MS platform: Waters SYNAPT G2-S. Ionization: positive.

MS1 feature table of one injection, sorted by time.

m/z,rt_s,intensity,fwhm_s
758.5650,1138,4.5e2,42
614.1688,1142,1.4e3,29
693.1746,1142,7.7e2,63
551.3285,1142,7.2e2,103
640.5905,1142,7.1e2,20
672.5289,1142,6.3e2,53
181.1337,1142,5.3e2,29
305.1863,1142,5.0e2,58
170.1654,1147,1.8e3,78
707.1278,1147,1.8e3,144
124.0870,1147,1.1e3,178
237.1613,1147,1.0e3,53
607.3830,1147,9.8e2,42
537.4862,1147,9.6e2,115
723.5238,1147,6.7e2,37
212.1648,1147,6.7e2,185
393.2106,1147,4.7e2,58
810.7531,1147,4.6e2,32
430.3934,1150,1.1e3,49
668.6086,1150,9.3e2,37
246.7839,1150,8.1e2,207
517.3472,1150,7.3e2,61
103.0758,1150,5.6e2,61
546.3970,1150,5.4e2,78
634.4490,1150,4.6e2,44
435.3695,1150,3.9e2,29
664.4486,1155,2.1e3,37
781.1576,1155,1.4e3,29
845.7035,1155,1.0e3,49
577.5139,1155,9.2e2,120
320.7191,1155,8.4e2,41
543.1306,1155,8.3e2,115
207.1854,1155,6.8e2,122
789.6353,1155,6.6e2,63
395.1660,1155,5.8e2,37
212.2008,1155,5.4e2,103
816.6293,1155,5.1e2,54
829.6768,1155,5.1e2,49
781.1458,1159,2.0e3,112
779.1604,1159,1.4e3,42
